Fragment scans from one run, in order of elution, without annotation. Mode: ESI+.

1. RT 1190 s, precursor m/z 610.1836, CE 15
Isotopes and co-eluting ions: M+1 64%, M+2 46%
610.1824 (9)
579.1243 (6)
401.9845 (7)
400.9837 (16)
357.0684 (16)
356.0685 (42)
355.0694 (100)
327.9621 (8)
326.9699 (10)
282.0491 (13)
281.0510 (34)
268.9969 (8)
267.9984 (14)
266.9982 (63)
221.0841 (31)
149.0439 (8)
147.0649 (10)
73.0478 (10)

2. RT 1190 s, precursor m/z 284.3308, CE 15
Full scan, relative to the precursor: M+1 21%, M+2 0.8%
284.3310 (100)
259.7932 (3)
251.2411 (3)
245.0354 (4)
240.2522 (2)
226.1423 (2)
225.1885 (3)
197.0022 (2)
188.1750 (2)
178.9696 (2)
156.9978 (3)
139.1248 (3)
122.0639 (4)
119.0865 (3)
117.1119 (4)

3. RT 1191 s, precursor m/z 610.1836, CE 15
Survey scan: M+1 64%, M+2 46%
402.9823 (7)
401.9880 (7)
400.9850 (24)
357.0675 (16)
356.0765 (9)
356.0682 (38)
355.0711 (100)
326.9652 (9)
283.0508 (9)
282.0515 (11)
281.0492 (48)
267.9985 (17)
266.9987 (55)
222.0908 (6)
221.0834 (45)
207.0310 (6)
148.0650 (11)
147.0649 (12)

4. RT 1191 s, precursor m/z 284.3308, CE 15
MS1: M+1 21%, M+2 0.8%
284.3306 (100)
272.0681 (4)
266.9919 (2)
260.9100 (4)
255.1711 (5)
250.9640 (3)
250.0252 (2)
245.1946 (3)
240.9437 (2)
207.0828 (2)
200.1141 (2)
196.8925 (2)
164.0186 (3)

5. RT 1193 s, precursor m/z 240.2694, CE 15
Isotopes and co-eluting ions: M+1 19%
240.2707 (100)
213.1371 (6)
213.0361 (3)
204.1937 (7)
196.2055 (8)
182.0731 (3)
180.1015 (5)
173.0503 (4)
140.9680 (6)
136.0787 (2)
129.0413 (2)
125.0612 (3)
108.0575 (4)
91.0546 (7)
77.0387 (4)

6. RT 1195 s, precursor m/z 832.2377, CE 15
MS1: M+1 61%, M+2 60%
832.2438 (21)
430.0894 (10)
429.0874 (14)
415.0382 (10)
357.0671 (7)
356.0716 (32)
356.0641 (14)
355.0710 (100)
341.0175 (17)
328.9740 (6)
289.7286 (7)
282.0509 (20)
281.0496 (57)
266.9990 (22)
222.0859 (32)
221.0839 (32)
208.0310 (7)
207.0334 (26)

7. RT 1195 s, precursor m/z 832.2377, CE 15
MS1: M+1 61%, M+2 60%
832.2398 (29)
503.1028 (8)
415.0325 (9)
400.9833 (6)
358.0682 (7)
357.0667 (22)
356.0671 (34)
355.0704 (100)
341.0156 (26)
326.9701 (9)
282.0515 (13)
281.0510 (44)
266.9981 (26)
222.0854 (7)
221.0835 (51)
207.0335 (17)
147.0658 (11)
73.0463 (14)

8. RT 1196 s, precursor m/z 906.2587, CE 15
906.2576 (18)
534.2242 (12)
431.0819 (18)
430.0883 (20)
429.0881 (83)
400.9867 (11)
357.0644 (17)
356.0722 (34)
355.0709 (95)
344.0200 (11)
342.0234 (13)
342.0144 (16)
341.0175 (100)
281.0509 (59)
266.9976 (25)
221.0842 (40)
207.0306 (15)
147.0639 (15)

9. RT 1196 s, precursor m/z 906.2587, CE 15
906.2657 (24)
906.2463 (14)
433.8426 (14)
430.0891 (27)
429.0896 (75)
429.0763 (15)
357.0735 (23)
356.0680 (25)
355.0702 (100)
341.0249 (23)
341.0156 (37)
295.1025 (16)
281.0514 (67)
268.0031 (17)
266.9998 (33)
221.0828 (67)
207.0352 (31)
147.0680 (17)

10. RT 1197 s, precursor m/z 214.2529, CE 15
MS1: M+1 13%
209.2026 (91)
205.9084 (54)
202.8371 (55)
178.1796 (59)
176.9288 (86)
161.1131 (100)
159.9640 (55)
156.0927 (70)
148.1141 (57)
134.9976 (63)
131.9327 (61)
118.9727 (70)
117.9444 (50)
116.9180 (46)
103.0729 (48)
92.9413 (57)
90.9050 (59)
86.8823 (64)

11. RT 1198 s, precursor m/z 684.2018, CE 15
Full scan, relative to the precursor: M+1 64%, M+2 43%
684.1989 (20)
432.0863 (10)
430.0899 (27)
429.0875 (57)
400.9846 (11)
355.0696 (36)
343.0235 (10)
343.0117 (17)
342.0182 (23)
341.0176 (100)
281.0514 (22)
268.0000 (10)
266.9996 (33)
221.0836 (43)
207.0347 (10)
207.0307 (23)
147.0678 (10)
147.0637 (11)

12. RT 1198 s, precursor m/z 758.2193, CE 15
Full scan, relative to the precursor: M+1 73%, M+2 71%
758.2205 (24)
505.1097 (8)
503.1065 (12)
429.0875 (21)
415.0388 (10)
355.0704 (20)
342.0145 (23)
341.0172 (49)
326.9669 (17)
283.0496 (11)
282.0528 (22)
282.0465 (14)
281.0499 (100)
267.0027 (16)
221.0843 (14)
207.0320 (16)
147.0652 (8)
73.0474 (12)

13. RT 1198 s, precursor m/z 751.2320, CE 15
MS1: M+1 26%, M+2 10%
751.2374 (34)
749.4891 (36)
704.8607 (46)
688.7996 (57)
681.4197 (27)
639.9690 (79)
593.1838 (27)
572.7598 (54)
566.1458 (100)
553.1481 (30)
407.3021 (51)
395.1147 (25)
391.7397 (100)
342.0794 (30)
341.8433 (33)
311.2971 (43)
301.1450 (46)
283.2680 (28)

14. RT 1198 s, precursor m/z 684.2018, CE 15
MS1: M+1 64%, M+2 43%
684.2104 (12)
684.1972 (18)
430.0875 (30)
429.0889 (78)
400.9830 (16)
357.0645 (16)
356.0665 (11)
355.0704 (53)
343.0186 (14)
342.0182 (26)
341.0166 (100)
324.9881 (12)
282.0520 (12)
281.0535 (26)
267.9998 (11)
266.9991 (28)
221.0844 (48)
207.0314 (35)

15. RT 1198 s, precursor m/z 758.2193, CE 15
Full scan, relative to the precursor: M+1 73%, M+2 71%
758.2251 (25)
503.1112 (12)
430.0888 (12)
429.0882 (16)
416.0349 (7)
415.0352 (14)
355.0715 (18)
342.0210 (10)
341.0173 (46)
326.9654 (11)
324.9867 (7)
283.0493 (21)
282.0499 (21)
281.0510 (100)
221.0842 (31)
207.0313 (13)
149.0461 (9)
147.0645 (11)

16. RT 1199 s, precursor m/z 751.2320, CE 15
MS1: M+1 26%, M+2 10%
751.2384 (100)
723.6404 (28)
705.3320 (16)
699.7994 (12)
698.2863 (13)
682.8981 (13)
666.5357 (11)
659.1603 (28)
412.3443 (9)
341.1898 (8)
315.1162 (20)
270.2414 (15)
244.9933 (8)
226.8447 (17)
195.8678 (9)
160.1237 (11)
156.0845 (24)
112.8963 (8)

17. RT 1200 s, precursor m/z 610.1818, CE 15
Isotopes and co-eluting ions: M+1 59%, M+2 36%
610.1733 (7)
415.0360 (9)
400.9821 (21)
357.0695 (20)
356.0710 (54)
355.0688 (100)
289.9028 (8)
282.0439 (7)
281.0516 (68)
268.9921 (9)
268.0006 (15)
266.9994 (57)
248.9866 (8)
223.0841 (7)
222.0849 (17)
221.0850 (35)
207.0330 (8)
147.0634 (10)

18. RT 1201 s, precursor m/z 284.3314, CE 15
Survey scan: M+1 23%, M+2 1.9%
284.3321 (100)
281.8807 (3)
247.0870 (2)
245.1820 (5)
243.8617 (6)
239.0874 (6)
228.1004 (3)
217.1636 (4)
196.0825 (3)
194.1172 (4)
186.0780 (3)
185.0213 (4)
184.1691 (3)
173.1595 (4)
135.1008 (2)
116.9322 (10)
95.0599 (2)
88.9575 (3)

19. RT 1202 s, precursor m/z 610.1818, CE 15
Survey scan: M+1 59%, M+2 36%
400.9866 (18)
364.1208 (7)
358.0687 (8)
357.0681 (24)
356.0709 (40)
355.0704 (100)
282.0500 (9)
281.0511 (42)
268.9932 (13)
267.9988 (9)
267.0005 (71)
250.9684 (6)
248.9892 (8)
221.0832 (44)
149.0611 (6)
149.0454 (6)
147.0652 (23)
73.0473 (29)

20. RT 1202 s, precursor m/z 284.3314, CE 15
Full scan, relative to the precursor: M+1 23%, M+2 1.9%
284.3305 (100)
272.2041 (3)
268.3022 (4)
267.0020 (2)
251.9655 (2)
235.2638 (2)
227.1308 (2)
222.0997 (4)
207.9945 (2)
206.9968 (2)
204.9857 (1)
178.9630 (2)

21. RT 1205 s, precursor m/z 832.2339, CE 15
832.2353 (34)
429.0854 (15)
415.0380 (9)
357.0658 (25)
356.0703 (46)
355.0686 (100)
343.0185 (9)
342.0173 (9)
341.0168 (28)
326.9666 (24)
299.0690 (11)
283.0477 (9)
282.0461 (12)
281.0493 (78)
267.0031 (16)
266.9970 (11)
221.0836 (50)
147.0644 (15)

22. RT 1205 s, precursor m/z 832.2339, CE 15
832.2340 (10)
429.0812 (7)
415.0332 (7)
357.0711 (15)
357.0628 (6)
356.0699 (30)
355.0697 (100)
342.0208 (8)
341.0151 (15)
327.9695 (5)
283.0481 (6)
282.0523 (15)
281.0497 (46)
266.9994 (23)
221.0840 (45)
213.9706 (10)
207.0304 (11)
147.0653 (18)

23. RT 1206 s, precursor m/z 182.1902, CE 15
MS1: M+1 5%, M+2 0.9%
182.1903 (100)
164.1261 (39)
148.8986 (47)
137.1306 (29)
130.9466 (59)
127.0616 (24)
125.9996 (24)
118.0646 (49)
113.1241 (45)
105.1120 (22)
100.1121 (46)
99.9197 (19)
95.9509 (34)
95.0731 (29)
81.9885 (22)
58.9533 (18)
54.9779 (18)
53.9932 (20)

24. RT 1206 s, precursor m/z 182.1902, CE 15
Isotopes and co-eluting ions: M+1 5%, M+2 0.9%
182.1896 (100)
166.9859 (41)
126.0945 (65)
124.1134 (84)
100.9580 (45)
100.1143 (59)
99.9783 (41)

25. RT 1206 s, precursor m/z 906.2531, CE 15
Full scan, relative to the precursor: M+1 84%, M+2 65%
906.2556 (64)
584.7437 (10)
431.0870 (12)
430.0844 (36)
429.0858 (68)
400.9821 (14)
356.0709 (19)
355.0699 (100)
342.0133 (17)
341.0175 (71)
282.0546 (15)
281.0510 (57)
267.0001 (24)
266.9939 (23)
221.0839 (59)
207.0304 (17)
149.0473 (12)
147.0651 (33)

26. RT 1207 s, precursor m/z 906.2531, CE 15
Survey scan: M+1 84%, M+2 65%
906.2618 (46)
431.0820 (20)
430.0909 (40)
429.0953 (20)
429.0862 (84)
415.0349 (16)
400.9841 (16)
356.0706 (25)
355.0683 (100)
342.0175 (30)
341.0170 (73)
283.0471 (17)
282.0529 (16)
281.0524 (48)
267.0020 (21)
222.0864 (16)
222.0811 (20)
221.0843 (45)

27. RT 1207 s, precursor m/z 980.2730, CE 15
980.2749 (55)
735.0972 (14)
503.1087 (25)
430.0863 (32)
429.0883 (77)
416.0319 (14)
400.9843 (15)
356.0727 (19)
355.0695 (71)
355.0619 (21)
342.0194 (17)
341.0155 (55)
326.9656 (12)
282.0524 (27)
281.0508 (100)
266.9998 (16)
221.0843 (67)
147.0670 (12)

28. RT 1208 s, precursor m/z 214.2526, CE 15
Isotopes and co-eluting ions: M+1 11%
214.2489 (100)
206.9351 (29)
167.0733 (28)
146.0972 (23)
135.0434 (23)
118.0375 (13)
92.9025 (24)

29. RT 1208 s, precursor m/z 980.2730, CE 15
980.2700 (60)
504.1070 (24)
503.1100 (21)
429.0880 (59)
415.0386 (35)
357.0652 (30)
356.0688 (27)
355.0672 (49)
342.0147 (16)
341.0193 (89)
283.0495 (15)
282.0524 (40)
281.0505 (100)
266.9984 (19)
223.0823 (15)
222.0861 (19)
221.0838 (78)
207.0312 (25)

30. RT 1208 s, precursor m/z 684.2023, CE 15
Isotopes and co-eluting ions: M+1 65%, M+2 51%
684.2031 (16)
431.0860 (12)
430.0909 (23)
429.0878 (49)
400.9854 (9)
355.0717 (17)
355.0634 (20)
343.0164 (16)
342.0168 (25)
341.0181 (100)
324.9875 (9)
281.0519 (22)
266.9977 (20)
221.0838 (31)
208.0324 (8)
207.0321 (37)
147.0663 (26)
73.0471 (11)

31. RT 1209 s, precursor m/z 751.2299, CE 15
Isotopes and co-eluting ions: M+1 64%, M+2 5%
751.2267 (100)
684.5436 (20)
648.4272 (20)
633.9927 (24)
591.5234 (26)
559.6693 (31)
558.0571 (18)
474.2863 (14)
450.3559 (17)
384.6875 (25)
324.9551 (17)
319.0156 (25)
248.7769 (18)
166.1340 (20)
159.0827 (13)
135.0801 (15)
117.1120 (16)
109.0401 (14)

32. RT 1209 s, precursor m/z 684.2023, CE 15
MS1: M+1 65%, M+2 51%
684.2031 (25)
431.0860 (28)
430.0875 (26)
429.0865 (64)
400.9851 (18)
357.0657 (14)
356.0688 (17)
355.0685 (39)
342.0173 (40)
341.0178 (100)
281.0506 (22)
267.9982 (12)
266.9992 (25)
221.0842 (36)
208.0335 (10)
207.0309 (33)
147.0650 (35)
73.0473 (15)

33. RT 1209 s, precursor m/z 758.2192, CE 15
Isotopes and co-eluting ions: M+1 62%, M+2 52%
758.2218 (21)
503.1071 (9)
430.0876 (13)
429.0902 (13)
429.0808 (7)
415.0361 (11)
355.0686 (19)
342.0152 (9)
341.0182 (45)
326.9671 (9)
324.9879 (7)
283.0471 (13)
282.0515 (31)
281.0505 (100)
266.9975 (7)
221.0847 (30)
207.0330 (15)
147.0652 (24)

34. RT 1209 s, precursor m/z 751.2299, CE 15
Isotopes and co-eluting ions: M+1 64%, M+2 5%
751.2251 (100)
690.5726 (37)
684.9053 (68)
679.0536 (27)
659.8972 (27)
633.6685 (20)
598.6923 (34)
553.5687 (38)
548.6294 (18)
511.0781 (22)
490.0365 (30)
472.1623 (87)
425.0079 (35)
414.8963 (18)
350.3833 (66)
224.9504 (24)
183.1189 (32)
165.0709 (23)

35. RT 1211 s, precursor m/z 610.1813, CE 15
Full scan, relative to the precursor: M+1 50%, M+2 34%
610.1893 (10)
610.1788 (11)
400.9825 (22)
357.0648 (25)
356.0762 (10)
356.0696 (31)
355.0681 (100)
326.9684 (8)
283.0553 (8)
282.0496 (8)
281.0524 (47)
267.9986 (8)
266.9988 (59)
222.0836 (8)
221.0842 (39)
207.0343 (13)
147.0653 (24)
73.0475 (9)

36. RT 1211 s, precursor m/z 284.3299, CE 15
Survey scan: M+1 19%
284.3304 (100)
270.2424 (7)
266.9971 (5)
266.0979 (8)
253.0003 (5)
250.9638 (9)
242.0729 (5)
239.1744 (10)
237.1437 (5)
213.0317 (6)
204.9846 (4)
178.9652 (6)
159.0804 (8)
148.9416 (4)
132.0811 (6)
130.9100 (13)
110.0955 (6)
50.9964 (4)

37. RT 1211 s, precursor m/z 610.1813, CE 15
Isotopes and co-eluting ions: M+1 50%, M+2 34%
482.5630 (11)
402.9810 (7)
401.9809 (9)
400.9837 (17)
357.0706 (15)
356.0709 (42)
355.0678 (100)
282.0508 (9)
281.0501 (51)
268.0025 (14)
267.9948 (9)
266.9978 (68)
265.0188 (8)
222.0831 (7)
221.0909 (10)
221.0818 (32)
147.0660 (26)
73.0471 (19)

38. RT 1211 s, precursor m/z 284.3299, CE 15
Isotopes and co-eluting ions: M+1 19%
284.3313 (100)
265.0161 (5)
251.8706 (9)
251.7382 (3)
239.2176 (3)
211.1263 (3)
211.0568 (3)
205.0662 (4)
202.9490 (3)
200.8405 (2)
195.1511 (4)
162.1021 (5)
162.0548 (2)
157.0172 (3)
139.1191 (4)
134.9432 (5)
134.0991 (3)
95.0516 (4)

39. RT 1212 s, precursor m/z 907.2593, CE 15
907.2572 (44)
892.7733 (13)
431.0851 (19)
430.0904 (44)
429.0873 (100)
417.0385 (11)
400.9813 (17)
356.0693 (27)
355.0699 (89)
343.0129 (26)
342.0152 (19)
341.0181 (90)
282.0525 (22)
281.0516 (73)
269.0030 (11)
267.0004 (13)
222.0839 (15)
221.0844 (52)

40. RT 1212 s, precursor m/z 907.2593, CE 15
907.2485 (26)
431.0858 (28)
430.0893 (40)
429.0879 (100)
357.0725 (21)
356.0703 (38)
356.0607 (19)
355.0701 (93)
342.0191 (33)
341.0179 (93)
283.0518 (25)
281.0507 (78)
266.9996 (37)
222.0828 (23)
221.0843 (67)
207.0318 (25)
147.0675 (20)
73.0478 (22)

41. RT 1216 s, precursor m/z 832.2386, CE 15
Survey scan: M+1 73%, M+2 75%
832.2419 (17)
429.0885 (13)
415.0394 (7)
400.9811 (10)
357.0645 (7)
356.0713 (25)
355.0695 (100)
341.0171 (14)
326.9656 (12)
283.0466 (6)
282.0493 (8)
281.0515 (60)
266.9976 (18)
222.0841 (6)
221.0837 (32)
207.0322 (7)
147.0663 (6)
73.0480 (9)

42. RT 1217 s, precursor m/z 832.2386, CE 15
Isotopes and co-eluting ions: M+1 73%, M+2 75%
832.2350 (29)
429.0877 (12)
415.0362 (10)
400.9834 (13)
357.0672 (11)
356.0759 (11)
356.0681 (15)
355.0685 (100)
341.0175 (15)
326.9657 (17)
282.0495 (18)
281.0504 (36)
268.0008 (11)
266.9977 (30)
221.0840 (35)
207.0318 (15)
147.0658 (14)
73.0462 (13)

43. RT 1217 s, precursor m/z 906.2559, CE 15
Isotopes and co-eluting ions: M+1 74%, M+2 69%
906.2516 (44)
431.0819 (14)
430.0908 (34)
429.0865 (96)
400.9849 (20)
356.0693 (27)
355.0688 (100)
343.0157 (17)
342.0233 (18)
342.0148 (16)
341.0163 (61)
281.0504 (82)
266.9966 (38)
223.0804 (18)
221.0840 (58)
207.0324 (26)
147.0654 (19)
73.0468 (27)

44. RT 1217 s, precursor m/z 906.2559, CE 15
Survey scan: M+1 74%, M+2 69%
906.2473 (50)
431.0927 (12)
430.0909 (75)
429.0958 (25)
429.0856 (82)
415.0406 (12)
356.0696 (24)
355.0701 (100)
343.0150 (26)
342.0176 (26)
341.0148 (79)
281.0506 (73)
267.0002 (24)
222.0904 (14)
221.0847 (73)
207.0339 (19)
147.0661 (16)
73.0479 (19)

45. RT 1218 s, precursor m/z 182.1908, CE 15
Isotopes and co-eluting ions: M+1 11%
182.1875 (97)
165.0186 (37)
159.8781 (30)
153.0812 (55)
145.0026 (76)
142.1886 (57)
115.9471 (42)
107.8589 (27)
99.9820 (27)
99.9350 (48)
98.9757 (84)
93.0972 (27)
89.8823 (34)
81.0689 (100)
79.9892 (67)
71.0951 (81)
62.0293 (42)
56.0242 (26)

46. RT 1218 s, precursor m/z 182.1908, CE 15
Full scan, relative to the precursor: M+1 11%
182.1884 (42)
168.0444 (100)
154.0898 (31)
107.0825 (40)
98.9756 (56)

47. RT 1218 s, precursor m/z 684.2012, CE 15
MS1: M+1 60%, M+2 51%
684.2020 (23)
431.0800 (8)
430.0876 (18)
429.0876 (44)
400.9842 (12)
356.0732 (7)
355.0704 (34)
343.0172 (9)
342.0145 (29)
341.0180 (100)
324.9857 (15)
282.0533 (10)
281.0513 (27)
266.9991 (22)
221.0844 (30)
207.0327 (24)
147.0659 (14)
73.0474 (11)

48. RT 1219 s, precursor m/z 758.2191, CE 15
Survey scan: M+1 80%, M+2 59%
758.2209 (32)
504.1072 (8)
503.1100 (10)
431.0853 (8)
417.0349 (9)
415.0365 (18)
355.0690 (22)
343.0158 (15)
341.0184 (44)
326.9631 (16)
283.0486 (16)
282.0526 (28)
281.0506 (100)
266.9999 (17)
222.0872 (8)
221.0842 (30)
207.0320 (27)
147.0653 (30)

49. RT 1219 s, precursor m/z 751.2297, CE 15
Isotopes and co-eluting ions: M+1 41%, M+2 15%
733.1582 (45)
725.6447 (40)
627.7544 (27)
600.1962 (90)
591.4522 (36)
561.0817 (49)
551.0884 (48)
511.4389 (79)
466.6510 (61)
439.8509 (39)
364.9400 (28)
340.3992 (33)
280.9015 (52)
236.1653 (42)
205.0875 (46)
203.8467 (100)
171.1148 (48)
112.8949 (30)

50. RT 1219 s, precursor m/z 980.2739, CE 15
980.2870 (24)
980.2625 (27)
503.1041 (47)
429.0870 (83)
415.0378 (15)
356.0666 (17)
355.0689 (88)
342.0166 (18)
341.0184 (92)
282.0524 (21)
281.0501 (100)
266.9984 (29)
222.0903 (12)
221.0876 (28)
221.0815 (35)
207.0334 (22)
147.0643 (16)
73.0473 (12)

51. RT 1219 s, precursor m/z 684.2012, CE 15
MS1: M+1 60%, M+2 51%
684.2014 (16)
430.0871 (34)
429.0902 (60)
400.9837 (12)
357.0670 (16)
356.0715 (13)
355.0735 (26)
343.0156 (30)
342.0192 (44)
341.0175 (100)
281.0484 (27)
267.0038 (11)
266.9969 (24)
221.0850 (45)
208.0299 (14)
207.0326 (36)
147.0659 (32)
73.0465 (9)

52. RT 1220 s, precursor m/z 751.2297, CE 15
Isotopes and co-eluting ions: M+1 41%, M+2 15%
751.2372 (29)
751.2255 (100)
748.2430 (32)
670.4377 (23)
652.1973 (24)
568.2933 (22)
564.7590 (48)
561.2594 (28)
536.0767 (31)
497.3420 (27)
495.4356 (24)
493.4341 (66)
480.2419 (43)
430.1427 (23)
382.6959 (26)
253.1917 (30)
121.0686 (85)
80.9481 (34)

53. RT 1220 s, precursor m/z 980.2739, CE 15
980.2833 (45)
503.1043 (22)
431.0927 (13)
430.0877 (18)
429.0865 (43)
415.0341 (31)
357.0682 (14)
355.0687 (52)
341.0175 (56)
326.9662 (8)
295.1042 (9)
283.0513 (15)
282.0529 (25)
282.0462 (11)
281.0499 (100)
221.0836 (37)
207.0334 (11)
147.0656 (9)

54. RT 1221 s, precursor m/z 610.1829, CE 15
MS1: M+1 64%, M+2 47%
610.1892 (6)
415.0333 (10)
401.9808 (4)
400.9836 (11)
357.0688 (9)
356.0689 (35)
355.0683 (100)
326.9682 (8)
284.0462 (5)
282.0565 (6)
281.0524 (30)
267.9983 (10)
266.9989 (36)
223.0821 (5)
222.0845 (5)
221.0836 (35)
147.0652 (20)
73.0472 (16)

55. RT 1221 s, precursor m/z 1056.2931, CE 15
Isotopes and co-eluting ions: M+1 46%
1056.3031 (72)
1056.2872 (30)
431.0888 (24)
430.0879 (22)
429.0890 (32)
357.0640 (20)
356.0710 (100)
355.0733 (61)
355.0656 (31)
341.0156 (41)
282.0556 (19)
282.0497 (22)
281.0486 (67)
222.0851 (23)
221.0849 (69)
209.0279 (17)
207.0347 (24)
147.0653 (21)

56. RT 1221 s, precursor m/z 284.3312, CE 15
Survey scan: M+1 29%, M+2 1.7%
284.3297 (100)
281.0154 (4)
270.1096 (7)
266.9900 (4)
266.0373 (4)
244.1533 (5)
212.1001 (3)
199.2472 (3)
196.9762 (6)
196.1692 (3)
186.9735 (4)
184.0340 (4)
177.9858 (5)
175.8534 (3)
175.0419 (4)
171.0576 (4)
153.0004 (3)
130.0677 (4)

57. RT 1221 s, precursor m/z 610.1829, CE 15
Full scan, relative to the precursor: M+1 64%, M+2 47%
610.1816 (18)
415.0359 (9)
402.9857 (9)
400.9837 (21)
357.0690 (17)
356.0718 (27)
355.0705 (100)
326.9636 (17)
282.0518 (29)
281.0502 (52)
268.0036 (9)
267.9945 (16)
266.9986 (63)
221.0848 (59)
207.0325 (8)
149.0444 (14)
147.0657 (15)
73.0467 (19)

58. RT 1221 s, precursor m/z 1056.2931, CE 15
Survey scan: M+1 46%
1056.2939 (97)
431.0822 (21)
430.0913 (27)
429.0923 (30)
415.0300 (17)
357.0699 (25)
357.0602 (26)
356.0724 (53)
355.0684 (100)
343.0167 (18)
342.0163 (29)
341.0175 (26)
282.0519 (34)
281.0508 (81)
222.0842 (30)
221.0837 (60)
207.0319 (32)
147.0684 (22)

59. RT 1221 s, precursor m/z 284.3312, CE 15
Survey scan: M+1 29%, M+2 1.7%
284.3298 (100)
268.0157 (5)
198.0931 (5)
179.1046 (5)
172.1125 (5)
148.0747 (3)
140.1244 (5)
137.0951 (4)
117.0627 (5)
92.0500 (4)

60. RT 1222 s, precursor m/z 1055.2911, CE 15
1055.3042 (42)
981.2670 (14)
867.6168 (10)
503.1003 (27)
431.0866 (10)
430.0901 (25)
415.0385 (18)
356.0702 (38)
355.0711 (72)
343.0164 (11)
342.0162 (13)
341.0192 (29)
341.0121 (16)
282.0529 (14)
281.0509 (100)
221.0830 (68)
207.0318 (17)
147.0685 (31)

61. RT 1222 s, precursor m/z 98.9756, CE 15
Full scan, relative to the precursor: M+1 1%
74.1964 (100)

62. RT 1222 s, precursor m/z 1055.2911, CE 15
1055.3066 (24)
1055.2856 (28)
504.1053 (17)
503.1057 (13)
429.0884 (28)
356.0695 (47)
355.0676 (100)
342.0146 (16)
341.0234 (13)
341.0165 (35)
283.0445 (18)
282.0472 (13)
281.0512 (92)
266.9976 (19)
222.0866 (15)
221.0849 (52)
207.0337 (29)
147.0657 (19)

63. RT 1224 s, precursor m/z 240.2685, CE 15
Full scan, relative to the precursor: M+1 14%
240.2663 (100)
224.1238 (9)
206.1655 (7)
203.0021 (11)
201.1235 (4)
194.0168 (10)
193.8585 (35)
181.0854 (9)
179.0877 (7)
169.9995 (4)
167.0819 (7)
159.1094 (3)
158.9730 (4)
147.0796 (4)
142.1582 (4)
106.0383 (6)
59.9395 (6)

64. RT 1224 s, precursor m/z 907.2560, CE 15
907.2607 (49)
431.0876 (29)
430.0909 (33)
430.0801 (21)
429.0862 (63)
427.7953 (14)
400.9827 (22)
356.0661 (35)
355.0697 (100)
342.0219 (19)
341.0158 (86)
283.0476 (13)
282.0519 (14)
281.0493 (48)
221.0842 (81)
207.0345 (14)
147.0631 (13)
73.0478 (17)

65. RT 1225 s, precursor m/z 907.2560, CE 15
907.2567 (69)
431.0868 (34)
430.0900 (26)
429.0899 (86)
357.0665 (20)
356.0751 (33)
356.0682 (34)
355.0697 (100)
343.0175 (27)
342.0194 (28)
341.0244 (27)
341.0142 (70)
282.0497 (23)
281.0505 (55)
266.9989 (29)
221.0835 (83)
207.0333 (30)
147.0674 (17)

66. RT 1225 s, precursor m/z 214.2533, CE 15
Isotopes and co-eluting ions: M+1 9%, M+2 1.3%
214.2550 (100)
175.0743 (28)
172.9224 (66)
169.9281 (23)
161.0602 (44)
159.8201 (21)
147.0909 (31)
133.9301 (95)
131.9290 (64)
129.0685 (23)
123.8596 (32)
116.9344 (35)
92.9033 (86)
92.8992 (13)
72.9378 (52)

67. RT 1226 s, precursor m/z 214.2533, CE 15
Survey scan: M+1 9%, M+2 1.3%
214.2552 (38)
208.1221 (18)
199.0725 (21)
196.0778 (18)
159.0528 (20)
158.0978 (55)
157.0646 (18)
144.0571 (28)
133.9296 (100)
131.9313 (22)
129.0700 (23)
98.9624 (23)

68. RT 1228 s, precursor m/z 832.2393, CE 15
832.2403 (40)
503.1108 (12)
415.0350 (11)
400.9805 (14)
357.0745 (13)
357.0652 (11)
356.0688 (36)
355.0689 (100)
341.0172 (28)
326.9654 (12)
283.0500 (9)
282.0517 (22)
281.0504 (90)
266.9973 (34)
221.0847 (72)
207.0306 (14)
147.0668 (17)
73.0480 (12)

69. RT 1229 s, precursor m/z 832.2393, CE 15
832.2487 (23)
832.2316 (23)
503.1091 (11)
430.0957 (8)
429.0936 (8)
415.0318 (12)
400.9826 (9)
357.0707 (28)
356.0703 (40)
355.0690 (100)
341.0165 (16)
282.0507 (21)
281.0513 (66)
266.9975 (34)
221.0840 (32)
207.0325 (18)
147.0660 (10)
73.0473 (11)

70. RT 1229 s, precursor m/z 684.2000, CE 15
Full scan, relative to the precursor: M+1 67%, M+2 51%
684.1989 (25)
431.0843 (15)
430.0903 (26)
429.0951 (14)
429.0871 (51)
400.9845 (14)
356.0701 (13)
355.0682 (41)
343.0155 (16)
342.0182 (15)
341.0173 (100)
281.0508 (20)
267.0001 (31)
221.0876 (14)
221.0818 (22)
207.0325 (22)
147.0658 (15)
73.0469 (12)

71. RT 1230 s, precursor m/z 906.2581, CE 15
906.2579 (76)
431.0834 (20)
430.0919 (27)
430.0826 (21)
429.0862 (100)
356.0670 (38)
355.0677 (94)
343.0170 (16)
342.0150 (17)
341.0182 (84)
283.0482 (14)
282.0508 (26)
281.0488 (36)
266.9981 (26)
221.0841 (85)
208.0344 (14)
207.0330 (51)
147.0652 (34)

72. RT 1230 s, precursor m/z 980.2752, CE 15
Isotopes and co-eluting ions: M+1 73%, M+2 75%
980.2700 (35)
503.1079 (41)
431.0833 (10)
430.0920 (10)
429.0858 (30)
415.0356 (14)
356.0715 (19)
355.0683 (59)
342.0167 (17)
341.0170 (59)
282.0497 (7)
281.0507 (100)
266.9996 (11)
222.0877 (11)
221.0827 (51)
207.0317 (13)
207.0272 (10)
147.0653 (19)

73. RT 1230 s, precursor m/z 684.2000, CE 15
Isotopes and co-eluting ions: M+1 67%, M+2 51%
684.2025 (30)
430.0852 (30)
429.0867 (70)
400.9866 (16)
356.0695 (11)
355.0694 (35)
343.0168 (33)
342.0174 (55)
341.0165 (100)
324.9867 (17)
281.0505 (22)
267.0007 (19)
266.9928 (11)
221.0841 (46)
207.0325 (48)
149.0439 (7)
147.0648 (19)
73.0474 (9)

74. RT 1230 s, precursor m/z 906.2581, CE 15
906.2522 (29)
431.0832 (11)
430.0940 (18)
430.0820 (11)
429.0885 (64)
415.0333 (9)
357.0626 (15)
355.0692 (100)
342.0173 (30)
341.0169 (67)
283.0497 (13)
282.0484 (9)
281.0514 (50)
266.9995 (33)
221.0852 (57)
208.0325 (15)
207.0334 (14)
147.0642 (17)

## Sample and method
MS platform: Waters SYNAPT G2-S
